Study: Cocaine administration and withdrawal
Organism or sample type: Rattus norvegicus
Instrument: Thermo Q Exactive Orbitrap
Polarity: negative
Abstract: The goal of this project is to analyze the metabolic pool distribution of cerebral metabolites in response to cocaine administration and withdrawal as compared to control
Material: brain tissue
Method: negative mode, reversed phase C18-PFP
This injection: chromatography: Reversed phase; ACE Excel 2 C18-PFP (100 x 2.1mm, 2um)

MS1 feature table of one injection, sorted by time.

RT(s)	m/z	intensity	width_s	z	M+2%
38	201.0	2.9e4	5	-	-
38	309.2	2.4e4	2	-	-
38	324.1	2.4e4	2	-	-
38	432.0	2.4e4	4	-	-
38	315.1	1.9e4	2	-	-
38	320.0	3.7e4	2	-	-
38	271.0	3.2e4	3	-	-
38	330.0	3.2e4	4	-	-
38	776.9	2.9e4	3	-	-
38	266.2	2.8e4	2	-	-
38	644.1	2.7e4	2	-	-
38	974.6	2.7e4	2	-	-
38	272.1	2.6e4	2	-	-
38	296.0	2.5e4	2	-	-
38	413.0	2.5e4	4	-	-
38	790.9	2.5e4	3	-	-
38	592.0	2.3e4	2	-	-
38	339.0	2.3e4	6	-	-
38	736.9	2.3e4	5	-	-
38	575.8	2.2e4	5	-	-
38	249.0	2.1e4	3	-	-
38	854.8	2.1e4	5	-	-
38	796.9	2.0e4	3	-	-
38	732.0	1.9e4	6	-	-
38	735.7	1.9e4	2	-	-
38	445.1	1.9e4	4	-	-
38	496.0	1.8e4	3	-	-
38	863.9	1.8e4	2	-	-
38	448.9	1.6e4	5	-	-
38	719.0	1.6e4	5	-	-
38	198.1	1.4e4	2	-	-
38	288.1	1.3e4	6	-	-
38	676.1	1.3e4	3	-	-
39	383.0	3.7e4	2	-	-
39	551.0	3.7e4	3	-	-
39	813.6	3.4e4	4	-	-
39	419.9	3.3e4	2	-	-
39	489.1	3.3e4	1	-	-
39	872.9	3.1e4	2	-	-
39	313.2	2.8e4	2	-	-
39	604.0	2.8e4	6	-	-
39	429.9	2.7e4	4	-	-
39	865.9	2.7e4	3	-	-
39	839.0	2.7e4	4	-	-
39	513.8	2.6e4	5	-	-
39	633.9	2.6e4	3	-	-
39	669.8	2.5e4	2	-	-
39	601.8	2.5e4	3	-	-
39	825.3	2.5e4	2	-	-
39	808.9	2.5e4	4	1	-
39	625.1	2.4e4	3	-	-
39	681.7	2.4e4	4	-	-
39	619.0	2.4e4	4	-	-
39	916.7	2.4e4	3	-	-
39	247.0	2.3e4	5	-	-
39	871.8	2.3e4	2	-	-
39	529.9	2.3e4	3	-	-
39	939.5	2.3e4	3	-	-
39	730.5	2.3e4	3	-	-
39	495.0	2.2e4	2	-	-
39	943.8	2.2e4	2	-	-
39	504.0	2.2e4	3	-	-
39	580.0	2.2e4	3	-	-
39	991.0	2.2e4	5	-	-
39	370.2	2.1e4	4	-	-
39	518.0	2.1e4	6	-	-
39	614.0	2.1e4	2	-	-
39	984.6	2.1e4	3	-	-
39	969.9	2.1e4	2	-	-
39	694.9	2.0e4	3	-	-
39	645.1	2.0e4	2	-	-
39	479.0	2.0e4	4	-	-
39	877.0	2.0e4	4	1	-
39	563.9	2.0e4	4	-	-
39	692.8	2.0e4	2	-	-
39	516.9	2.0e4	5	-	-
39	856.9	2.0e4	5	-	-
39	449.9	1.9e4	2	-	-
39	998.8	1.9e4	2	-	-
39	972.6	1.9e4	4	-	-
39	815.8	1.9e4	4	-	-
39	903.8	1.9e4	5	-	-
39	718.2	1.9e4	4	-	-
39	482.8	1.9e4	3	-	-
39	419.0	1.9e4	4	-	-
39	853.6	1.9e4	4	-	-
39	729.0	1.9e4	2	-	-
39	666.2	1.8e4	4	-	-
39	879.0	1.8e4	3	-	-
39	256.1	1.8e4	4	-	-
39	455.0	1.8e4	3	-	-
39	723.0	1.8e4	6	-	-
39	582.9	1.8e4	3	-	-
39	740.0	1.8e4	4	-	-
39	497.9	1.8e4	2	-	-
39	223.0	1.8e4	3	-	-
39	547.6	1.8e4	4	-	-
39	741.9	1.8e4	5	-	-
39	456.8	1.7e4	4	-	-
39	882.9	1.7e4	4	-	-
39	686.8	1.7e4	4	-	-
39	485.1	1.7e4	4	-	-
39	948.0	1.6e4	4	-	-
39	882.1	1.6e4	3	-	-
39	413.8	1.6e4	4	-	-
39	576.9	1.5e4	2	-	-
39	773.7	1.5e4	3	-	-
39	726.0	1.5e4	2	-	-
39	894.8	1.5e4	7	-	-
39	705.7	1.4e4	4	-	-
39	706.9	1.4e4	2	-	-
39	764.2	1.4e4	5	-	-
39	997.9	1.3e4	4	-	-
39	211.1	1.3e4	2	-	-
39	474.8	1.3e4	4	-	-
39	393.0	3.4e4	3	-	-
39	524.0	2.7e4	3	-	-
39	909.6	2.7e4	3	1	-
39	867.3	2.7e4	3	-	-
39	404.9	2.5e4	4	-	-
39	525.9	2.5e4	3	-	-
39	500.9	2.5e4	3	-	-
39	757.8	2.4e4	4	-	-
39	689.8	2.4e4	5	-	-
39	817.7	2.4e4	2	1	-
39	691.9	2.3e4	5	-	-
39	492.0	2.2e4	4	-	-
39	533.0	2.2e4	4	-	-
39	646.0	2.2e4	3	-	-
39	770.0	2.1e4	4	-	-
39	560.9	2.1e4	3	-	-
39	529.0	2.0e4	3	-	-
39	870.8	2.0e4	4	-	-
39	755.7	2.0e4	6	-	-
39	826.0	2.0e4	3	-	-
39	294.0	2.0e4	2	-	-
39	648.9	1.9e4	5	-	-
39	578.0	1.8e4	3	-	-
39	487.0	1.8e4	5	-	-
39	812.9	1.8e4	3	-	-
39	822.9	1.8e4	3	-	-
39	454.2	1.8e4	3	-	-
39	895.9	1.7e4	4	-	-
39	602.9	1.7e4	4	-	-
39	476.9	1.7e4	6	-	-
39	716.1	1.7e4	2	-	-
39	556.9	1.6e4	3	-	-
39	989.9	1.6e4	4	-	-
39	679.1	1.6e4	4	-	-
39	704.0	1.6e4	4	-	-
39	828.0	1.5e4	4	-	-
39	782.0	1.5e4	4	-	-
39	786.0	1.4e4	5	-	-
39	795.0	1.3e4	5	-	-
39	290.1	1.3e4	6	-	-
39	632.9	1.2e4	5	-	-
39	511.9	1.1e4	5	-	-
39	269.0	3.3e4	3	-	-
39	415.9	3.3e4	2	-	-
39	317.2	3.1e4	2	-	-
39	226.0	2.6e4	3	-	-
39	458.9	2.6e4	3	-	-
39	662.5	2.4e4	2	-	-
39	361.9	2.4e4	4	-	-
39	711.2	2.3e4	5	-	-
39	640.8	2.3e4	4	-	-
39	712.4	2.3e4	3	-	-
39	949.7	2.3e4	3	-	-
39	951.7	2.2e4	3	-	-
39	620.0	2.1e4	2	-	-
39	695.9	2.1e4	2	-	-
39	472.9	2.1e4	3	-	-
39	675.7	2.0e4	2	-	-
39	945.9	2.0e4	3	-	-
39	452.0	2.0e4	5	-	-
39	771.9	2.0e4	3	-	-
39	964.7	1.9e4	4	-	-
39	506.9	1.9e4	3	-	-
39	762.8	1.9e4	3	-	-
39	756.7	1.9e4	4	-	-
39	254.0	1.9e4	6	-	-
39	852.8	1.9e4	4	-	-
39	316.0	1.9e4	4	-	-
39	913.2	1.8e4	3	-	-
39	783.1	1.8e4	2	-	-
39	575.1	1.8e4	5	-	-
39	699.8	1.8e4	2	-	-
39	780.0	1.7e4	2	-	-
39	250.2	1.7e4	4	-	-
39	693.8	1.7e4	4	-	-
39	737.9	1.7e4	4	-	-
39	925.8	1.6e4	4	-	-
39	743.8	1.6e4	2	-	-
39	721.8	1.5e4	5	-	-
39	800.9	1.5e4	2	-	-
39	639.2	1.5e4	5	-	-
39	594.9	1.5e4	4	-	-
39	585.7	1.5e4	2	-	-
39	498.9	1.4e4	5	-	-
39	427.9	1.3e4	5	-	-
39	538.0	1.3e4	4	-	-
39	425.0	1.2e4	4	-	-
40	231.1	3.4e4	3	-	-
40	442.9	3.2e4	3	-	-
40	275.1	3.2e4	3	-	-
40	203.0	3.1e4	2	-	-
40	321.0	3.0e4	4	-	-
40	400.0	2.9e4	3	-	-
40	116.2	2.9e4	2	-	-
40	328.1	2.8e4	5	-	-
40	442.0	2.7e4	5	-	-
40	918.6	2.7e4	4	1	-
40	663.8	2.7e4	4	-	-
40	847.8	2.6e4	3	-	-
40	508.3	2.6e4	4	-	-
40	438.8	2.4e4	4	-	-
40	218.9	2.4e4	3	-	-
40	310.1	2.4e4	4	-	-
40	859.1	2.4e4	4	-	-
40	831.2	2.3e4	2	-	-
40	930.9	2.1e4	4	1	-
40	598.8	2.1e4	2	-	-
40	438.0	2.1e4	2	-	-
40	144.2	2.0e4	4	-	-
40	839.5	2.0e4	3	-	-
40	612.8	2.0e4	4	-	-
40	621.4	2.0e4	2	-	-
40	217.1	1.9e4	5	-	-
40	379.9	1.9e4	4	-	-
40	473.8	1.9e4	3	-	-
40	407.9	1.8e4	4	-	-
40	727.7	1.8e4	3	1	-
40	696.8	1.7e4	3	-	-
40	468.0	1.7e4	4	-	-
40	954.9	1.7e4	4	-	-
40	642.7	1.7e4	2	-	-
40	655.9	1.7e4	2	-	-
40	880.0	1.6e4	4	-	-
40	546.0	1.5e4	5	-	-
40	127.1	1.5e4	5	-	-
40	858.1	1.5e4	3	-	-
40	810.5	1.3e4	5	-	-
40	900.0	1.3e4	5	-	-
40	235.1	1.2e4	2	-	-
40	707.9	1.2e4	3	-	-
40	166.2	3.8e4	2	-	-
40	435.1	3.5e4	4	-	-
40	103.1	3.0e4	2	-	-
40	177.0	2.3e4	2	-	-
40	818.2	2.2e4	3	-	-
40	760.1	2.2e4	2	-	-
40	408.9	2.1e4	2	-	-
40	772.8	2.0e4	4	-	-
40	883.9	2.0e4	4	-	-
40	804.0	2.0e4	4	-	-
40	265.1	1.9e4	3	-	-
40	975.6	1.9e4	5	-	-
40	733.9	1.8e4	5	-	-
40	571.9	1.8e4	6	-	-
40	844.2	1.7e4	3	-	-
40	802.9	1.6e4	5	-	-
40	653.9	1.5e4	6	-	-
40	651.0	1.4e4	3	-	-
40	584.0	1.4e4	5	-	-
40	558.6	1.4e4	4	-	-
40	614.8	1.4e4	5	-	-
40	239.1	1.4e4	3	-	-
40	775.9	1.4e4	3	-	-
40	570.0	1.1e4	2	-	-
41	350.1	3.4e4	1	-	-
41	371.4	3.0e4	3	-	-
41	130.1	2.8e4	2	-	-
41	411.1	2.6e4	4	-	-
41	216.2	2.4e4	5	-	-
41	175.1	2.4e4	2	-	-
41	274.1	2.3e4	4	-	-
41	616.0	2.2e4	3	-	-
41	590.8	2.2e4	2	-	-
41	406.0	2.2e4	2	-	-
41	585.0	2.0e4	4	-	-
41	312.2	2.0e4	4	-	-
41	597.0	1.9e4	4	-	-
41	986.7	1.8e4	4	-	-
41	153.1	1.8e4	5	-	-
41	698.0	1.7e4	3	-	-
41	661.1	1.6e4	3	-	-
41	589.6	1.6e4	5	-	-
41	742.8	1.6e4	5	-	-
41	418.0	1.5e4	1	-	-
41	924.8	1.5e4	1	-	-
41	622.9	1.4e4	2	-	-
41	412.1	1.4e4	2	-	-
41	688.0	1.3e4	7	-	-
41	528.0	1.2e4	3	-	-
41	391.9	3.4e4	2	-	-
41	369.1	3.1e4	2	-	-
41	277.0	3.0e4	2	-	-
41	568.7	2.6e4	1	-	-
41	417.0	2.4e4	2	-	-
41	406.9	2.4e4	4	-	-
41	552.9	2.3e4	2	-	-
41	302.1	2.3e4	3	-	-
41	151.1	2.2e4	3	-	-
41	432.9	2.0e4	5	-	-
41	121.1	2.0e4	2	-	-
41	171.1	1.7e4	3	-	-
41	248.0	1.5e4	2	-	-
41	199.1	1.5e4	1	-	-
41	811.9	1.4e4	2	-	-
41	356.0	1.4e4	2	-	-
41	706.1	1.2e4	3	-	-
41	194.2	1.2e4	2	-	-
41	799.0	1.1e4	1	-	-
42	698.8	3.5e4	3	1	-
42	363.0	3.3e4	4	-	-
42	752.9	3.3e4	5	-	-
42	904.8	3.0e4	4	-	-
42	520.9	2.6e4	4	-	-
42	273.0	1.9e4	5	-	-
42	205.0	1.9e4	5	-	-
42	720.9	3.7e4	2	-	-
42	531.0	3.3e4	5	1	-
42	920.6	2.0e4	4	-	-
42	259.1	7.3e3	1	-	-
42	873.0	2.2e4	2	1	-
42	871.9	9.5e3	3	-	-
42	243.0	9.5e3	2	-	-
43	502.0	2.4e4	7	-	-
43	323.0	2.3e4	3	-	-
43	552.1	1.8e4	2	-	-
43	291.1	1.5e4	2	-	-
43	262.6	1.2e4	2	-	-
43	877.5	8.3e3	2	-	-
43	954.0	6.4e3	2	-	-
43	908.0	5.7e3	2	-	-
43	292.2	5.7e3	2	-	-
43	705.0	2.7e4	4	-	-
43	523.2	1.7e4	3	-	-
43	531.1	1.6e4	3	1	-
43	689.0	1.5e4	3	1	-
43	206.0	1.4e4	2	-	-
43	857.1	1.1e4	2	-	-
43	520.2	7.9e3	3	-	-
43	522.3	6.0e3	2	-	-
43	672.8	5.6e3	3	-	-
44	671.0	2.9e4	2	-	-
44	355.1	2.2e4	8	-	-
44	838.6	8.6e3	2	-	-
44	529.2	7.3e3	6	-	-
44	612.2	6.1e3	2	-	-
44	371.1	6.0e3	3	-	-
44	558.0	5.9e3	2	-	-
44	696.3	5.9e3	4	-	-
44	439.1	1.5e4	2	1	-
44	697.2	1.3e4	2	-	-
44	456.0	1.1e4	2	-	-
44	309.1	9.4e3	2	-	-
44	534.2	9.3e3	2	1	-
44	617.9	6.2e3	2	-	-
44	561.2	5.6e3	3	-	-
44	562.1	1.9e4	2	-	-
44	220.1	7.4e3	4	-	-
45	375.0	3.5e4	2	-	-
45	188.1	9.1e3	3	-	-
45	219.4	5.9e3	3	-	-
45	158.0	3.2e4	3	-	-
45	159.1	1.1e4	3	-	-
45	567.0	5.7e3	2	-	-
46	225.1	3.5e4	3	-	-
46	365.1	3.2e4	3	-	-
46	233.2	1.6e4	2	-	-
46	367.2	1.2e4	4	-	-
46	443.0	1.0e4	6	-	-
46	448.2	8.1e3	3	-	-
46	160.2	7.1e3	5	-	-
46	213.3	6.1e3	5	-	-
46	420.0	1.5e4	1	1	23
46	144.1	1.4e4	3	-	-
46	372.1	9.0e3	3	-	-
46	527.1	7.3e3	4	-	-
46	230.2	7.0e3	2	-	-
46	242.2	6.1e3	5	-	-
47	316.2	3.4e4	3	-	-
47	648.1	1.6e4	3	1	17
47	531.7	9.7e3	2	-	-
47	259.2	7.7e3	3	-	-
47	528.0	7.0e3	2	-	-
47	113.0	6.8e3	11	-	-
47	779.0	5.9e3	3	1	-
47	466.2	5.8e3	2	1	-
47	299.2	2.8e4	3	1	15
47	278.2	1.4e4	3	-	-
47	251.2	1.4e4	3	-	-
47	351.1	1.2e4	2	-	-
47	407.4	1.2e4	2	-	-
47	279.2	8.0e3	3	-	-
48	196.1	9.5e3	2	-	-
48	313.1	9.2e3	3	1	-
48	239.2	8.0e3	4	-	-
48	296.2	7.4e3	2	-	-
